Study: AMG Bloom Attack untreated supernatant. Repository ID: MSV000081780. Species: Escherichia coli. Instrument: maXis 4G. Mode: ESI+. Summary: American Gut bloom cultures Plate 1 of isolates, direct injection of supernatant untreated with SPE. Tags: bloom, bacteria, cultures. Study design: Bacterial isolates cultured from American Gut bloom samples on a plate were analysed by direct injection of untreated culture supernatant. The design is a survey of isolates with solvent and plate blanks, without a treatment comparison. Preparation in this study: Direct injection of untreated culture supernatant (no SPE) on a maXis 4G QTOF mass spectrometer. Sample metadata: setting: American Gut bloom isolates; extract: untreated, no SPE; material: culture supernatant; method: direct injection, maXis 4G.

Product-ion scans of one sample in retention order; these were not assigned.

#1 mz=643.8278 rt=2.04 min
Product m/z, Abund
86.0966, 14
129.1023, 7
148.0599, 7
240.1345, 5
242.1526, 7
332.1447, 23
333.1512, 5
513.7581, 6
522.7654, 100
523.2667, 45
523.7653, 18

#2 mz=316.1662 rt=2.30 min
Product m/z, Abund
86.0963, 7
104.0531, 20
112.0871, 12
183.1241, 11
188.0950, 28
200.1513, 14
201.1242, 16
202.0928, 6
213.0885, 10
227.1139, 7
229.1557, 40
255.1105, 6
272.1366, 100
273.1389, 12

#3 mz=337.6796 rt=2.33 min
Product m/z, Abund
84.0451, 4
115.0871, 4
120.0810, 4
130.0504, 16
136.0748, 9
143.1182, 76
147.0769, 23
171.1140, 16
227.1022, 8
233.1287, 15
244.1307, 100
245.1312, 10
261.1243, 10

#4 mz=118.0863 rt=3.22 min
Product m/z, Abund
91.0426, 7
118.0856, 100

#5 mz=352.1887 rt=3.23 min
Product m/z, Abund
84.0448, 5
123.0550, 11
137.1053, 5
179.1185, 75
180.1220, 6
194.1202, 7
235.1089, 100
236.1096, 16
352.1900, 65

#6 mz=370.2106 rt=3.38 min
Product m/z, Abund
86.0938, 15
132.1009, 6
160.0536, 8
178.0609, 57
183.1496, 24
188.0498, 10
206.0584, 17
207.0589, 7
229.1544, 55
255.1263, 8
273.1360, 100
274.1407, 10
301.1292, 62
302.1331, 7

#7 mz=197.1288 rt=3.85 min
Product m/z, Abund
98.0580, 6
99.0570, 5
100.0736, 7
124.1173, 8
129.0656, 4
138.0677, 7
154.0735, 10
156.0268, 5
168.0837, 5
169.1391, 5
169.1576, 7
180.1028, 5
194.0932, 6
197.1268, 100

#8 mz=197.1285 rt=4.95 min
Product m/z, Abund
85.0400, 5
124.1022, 4
124.1215, 12
154.0751, 7
155.0851, 11
158.0977, 8
166.1088, 12
170.1071, 6
192.9982, 5
197.1268, 100

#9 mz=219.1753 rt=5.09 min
Product m/z, Abund
122.0192, 9
122.0741, 12
131.0735, 7
160.0867, 10
177.0220, 9
179.0187, 13
190.0011, 11
191.1197, 9
194.9956, 8
195.9527, 9
200.1291, 16
202.0638, 8
215.0228, 12
219.1765, 100

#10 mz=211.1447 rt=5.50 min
Product m/z, Abund
86.0966, 17
97.9946, 4
132.0461, 5
134.0135, 6
149.0116, 5
151.0766, 6
152.9812, 7
155.0753, 5
168.0795, 4
169.0774, 5
187.0374, 8
193.0048, 6
193.0432, 5
211.1467, 100

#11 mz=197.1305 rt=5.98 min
Product m/z, Abund
96.9225, 8
98.0595, 22
111.0837, 9
113.9322, 14
137.0687, 9
142.1482, 6
151.9783, 6
168.1818, 9
170.1341, 14
172.9429, 7
172.9813, 8
178.0855, 9
197.1289, 100

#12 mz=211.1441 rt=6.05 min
Product m/z, Abund
83.0823, 13
98.0602, 25
99.0806, 9
123.1145, 9
134.0111, 9
168.0696, 8
192.1028, 8
211.1461, 100

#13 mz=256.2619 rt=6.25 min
Product m/z, Abund
80.9480, 11
97.1011, 6
135.0445, 3
151.1502, 3
176.1134, 3
177.1086, 10
179.1095, 5
190.9607, 5
201.9222, 8
207.1617, 5
210.0956, 6
216.1356, 4
256.2631, 100

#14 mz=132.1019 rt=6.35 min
Product m/z, Abund
86.0969, 100
96.5184, 14
99.5089, 6
132.1040, 71

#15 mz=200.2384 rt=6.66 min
Product m/z, Abund
80.9474, 16
110.0147, 6
114.9581, 6
131.9715, 4
142.0869, 4
164.0588, 5
176.9369, 6
195.9718, 4
200.2392, 100

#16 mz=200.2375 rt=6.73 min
Product m/z, Abund
80.9464, 21
156.1021, 8
159.9447, 9
161.1083, 8
183.1061, 10
200.2394, 100

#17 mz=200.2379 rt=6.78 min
Product m/z, Abund
95.0598, 8
139.0744, 6
164.8906, 8
172.0775, 9
182.9309, 7
187.9682, 8
200.2342, 100

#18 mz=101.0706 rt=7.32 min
Product m/z, Abund
89.0194, 5
89.0364, 12
101.0722, 100

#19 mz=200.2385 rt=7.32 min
Product m/z, Abund
80.9473, 4
116.0518, 8
141.9371, 6
154.1510, 5
164.9245, 7
182.1146, 11
183.0541, 9
200.2395, 100

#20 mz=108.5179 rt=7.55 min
Product m/z, Abund
86.5070, 100
95.5116, 88
96.5145, 50

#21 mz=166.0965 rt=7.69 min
Product m/z, Abund
80.9468, 6
84.0386, 6
108.0870, 7
120.0798, 59
123.0658, 7
124.0416, 11
124.0870, 85
125.0906, 10
132.8295, 4
137.1022, 7
149.0686, 6
166.0961, 100

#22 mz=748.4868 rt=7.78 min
Product m/z, Abund
95.0850, 4
124.9371, 7
167.9791, 17
301.2089, 6
313.2081, 5
415.2219, 9
427.2164, 10
449.2034, 9
492.2497, 7
577.5123, 13
578.5182, 5
579.5032, 4
604.5453, 7
748.4869, 100

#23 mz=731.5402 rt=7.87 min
Product m/z, Abund
164.0091, 7
589.5201, 100
590.5247, 42
591.5349, 21
592.5335, 8
727.5106, 4
728.5039, 26
728.9954, 8
729.5089, 6

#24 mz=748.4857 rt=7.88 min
Product m/z, Abund
124.9374, 7
167.9813, 12
195.0008, 15
226.0195, 8
415.2224, 7
427.2168, 8
437.2090, 8
449.2101, 13
577.5264, 17
578.5262, 8
604.5465, 6
744.4915, 6
745.4959, 6
748.4846, 100

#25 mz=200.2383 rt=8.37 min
Product m/z, Abund
154.9605, 5
155.9788, 17
172.2094, 3
200.2392, 100

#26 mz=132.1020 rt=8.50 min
Product m/z, Abund
86.0959, 100
87.1026, 8
107.0127, 7
109.0224, 5
132.1048, 56

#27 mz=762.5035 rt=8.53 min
Product m/z, Abund
124.9394, 7
164.0104, 5
167.9793, 16
185.9920, 7
301.2144, 6
328.2353, 3
415.2232, 4
437.2224, 5
463.2211, 7
480.2433, 6
506.2420, 5
618.5534, 4
759.5168, 3
762.5034, 100

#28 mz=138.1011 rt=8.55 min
Product m/z, Abund
80.9386, 8
82.0626, 9
96.0311, 7
98.0707, 19
121.0447, 10
121.0729, 6
122.0831, 7
138.1029, 100

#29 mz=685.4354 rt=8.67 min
Product m/z, Abund
99.0760, 4
117.0948, 4
150.0541, 7
186.1257, 3
244.1644, 3
450.3340, 3
547.4614, 5
549.4888, 4
597.9537, 3
661.4354, 4
682.3340, 4
683.4440, 3
683.5095, 5
685.4333, 100

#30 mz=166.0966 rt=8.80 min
Product m/z, Abund
83.0590, 5
84.0411, 8
107.0570, 4
120.0807, 25
124.0870, 75
125.0731, 4
125.0878, 8
125.1047, 8
166.0974, 100

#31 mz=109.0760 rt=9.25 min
Product m/z, Abund
97.0078, 10
109.0758, 100

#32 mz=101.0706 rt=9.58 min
Product m/z, Abund
83.0760, 14
89.9967, 13
101.0706, 100

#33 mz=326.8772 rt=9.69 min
Product m/z, Abund
90.9767, 100
126.1010, 13
158.9357, 9
176.0525, 10
189.0742, 13
203.0537, 9
234.9142, 9
241.1419, 12
256.9272, 11
257.1048, 12
279.9055, 17
298.1028, 9
308.0746, 9
325.0740, 13

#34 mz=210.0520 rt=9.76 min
Product m/z, Abund
80.9455, 8
81.0343, 8
84.0342, 5
150.0688, 7
168.0757, 20
188.0374, 6
193.0815, 6
210.0483, 100

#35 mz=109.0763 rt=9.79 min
Product m/z, Abund
88.0029, 7
109.0756, 100

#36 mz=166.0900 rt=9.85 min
Product m/z, Abund
93.0694, 5
103.0548, 5
107.0494, 6
120.0809, 100
121.0819, 8
124.0854, 56
125.0898, 6
131.0474, 4
149.0575, 8

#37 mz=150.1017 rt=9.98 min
Product m/z, Abund
80.9476, 29
92.0479, 15
97.0766, 5
106.0675, 5
107.0647, 7
109.0804, 28
124.0702, 8
124.9705, 8
132.0376, 6
132.0555, 5
133.0800, 10
134.0730, 8
135.1048, 7
150.1025, 100

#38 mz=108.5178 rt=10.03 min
Product m/z, Abund
77.9975, 16
86.0047, 17
87.0028, 100
88.9495, 9
96.0098, 44
97.0075, 35
97.9374, 9
105.0124, 15

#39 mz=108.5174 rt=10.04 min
Product m/z, Abund
78.0011, 6
86.0050, 11
87.0051, 50
88.0042, 6
96.0092, 100
97.0087, 13
98.0142, 10
99.9484, 5
106.0132, 22

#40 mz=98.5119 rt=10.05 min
Product m/z, Abund
86.0064, 11
87.0039, 100
88.0028, 11
90.9492, 5
95.0102, 5
96.0089, 87
97.0102, 27

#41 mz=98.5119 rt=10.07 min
Product m/z, Abund
77.9988, 8
86.0067, 5
87.0037, 88
88.0035, 7
90.9472, 5
95.0106, 5
96.0089, 100
97.0083, 15

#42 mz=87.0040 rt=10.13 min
Product m/z, Abund
77.0009, 26
87.0039, 100

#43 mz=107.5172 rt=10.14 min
Product m/z, Abund
77.9975, 10
86.0060, 100
87.0016, 14
87.9424, 7
93.0205, 12
95.0102, 38
96.0116, 18
97.0255, 11
97.9979, 11
99.9475, 13
104.0176, 30
105.0608, 7

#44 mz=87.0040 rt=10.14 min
Product m/z, Abund
84.0186, 40
87.0039, 100

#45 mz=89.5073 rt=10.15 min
Product m/z, Abund
77.9991, 6
87.0041, 100

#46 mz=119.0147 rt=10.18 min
Product m/z, Abund
76.9321, 34
85.9458, 52
88.0225, 35
88.9526, 29
90.9468, 29
96.0119, 77
105.0155, 56
106.0214, 32
108.0121, 47
108.9137, 31
109.0167, 30
112.9806, 74
113.9662, 100
116.9727, 54

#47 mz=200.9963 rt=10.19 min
Product m/z, Abund
89.9649, 17
101.9649, 22
115.9785, 73
128.9583, 16
131.9731, 23
133.9907, 20
143.9899, 15
149.9892, 31
150.9572, 23
158.9624, 17
159.9694, 60
176.9707, 15
177.9796, 100
179.9913, 16

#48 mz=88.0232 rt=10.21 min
Product m/z, Abund
74.9412, 16
80.1012, 25
86.0082, 100

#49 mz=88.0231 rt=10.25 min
Product m/z, Abund
77.9974, 100
86.0069, 62

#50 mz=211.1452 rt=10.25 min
Product m/z, Abund
84.9612, 45
86.0969, 17
92.9732, 15
98.0578, 17
110.0623, 21
125.9838, 11
143.9993, 15
154.0755, 9
159.0189, 9
166.0955, 8
168.0257, 11
169.9490, 9
183.1559, 8
211.1463, 100

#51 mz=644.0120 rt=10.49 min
Product m/z, Abund
214.8571, 10
341.7924, 16
353.8052, 9
364.1035, 13
387.8619, 10
392.8469, 12
397.7957, 8
398.8755, 9
437.4964, 12
455.0985, 10
467.5272, 12
514.9179, 14
525.2167, 9
644.0096, 100

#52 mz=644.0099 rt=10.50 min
Product m/z, Abund
172.9194, 10
182.0906, 8
222.8789, 11
350.8335, 13
360.9319, 9
361.3242, 18
382.9190, 11
388.4179, 11
407.9576, 10
437.9283, 10
489.2667, 9
496.4047, 14
617.9583, 10
644.0127, 100

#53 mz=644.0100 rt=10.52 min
Product m/z, Abund
132.9237, 7
195.0681, 8
410.0998, 9
420.8141, 8
463.4200, 8
496.9128, 12
508.9330, 8
520.2802, 9
524.8405, 9
543.3745, 9
570.6803, 8
570.8125, 8
602.0001, 8
644.0074, 100

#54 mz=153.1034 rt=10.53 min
Product m/z, Abund
86.9751, 9
123.0913, 12
135.0905, 12
136.0998, 11
142.0290, 17
142.9622, 8
143.0058, 12
153.1006, 100

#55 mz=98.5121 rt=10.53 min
Product m/z, Abund
86.0048, 23
87.0049, 56
88.0282, 8
90.9470, 8
96.0100, 100

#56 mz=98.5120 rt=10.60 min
Product m/z, Abund
77.9972, 23
87.0054, 100
87.0780, 6
96.0097, 76

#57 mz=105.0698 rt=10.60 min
Product m/z, Abund
79.0541, 16
86.0610, 5
103.0551, 4
105.0683, 100

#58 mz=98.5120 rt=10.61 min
Product m/z, Abund
77.9981, 13
87.0045, 100
88.0030, 14
90.9456, 6
93.0167, 16
95.9774, 4
96.0107, 26
96.1290, 8

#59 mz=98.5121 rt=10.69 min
Product m/z, Abund
87.0043, 100
88.5597, 4
96.0094, 20
98.5131, 30

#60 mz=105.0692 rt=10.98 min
Product m/z, Abund
79.0545, 7
90.0141, 15
93.0203, 8
95.0457, 8
103.0541, 10
105.0689, 100
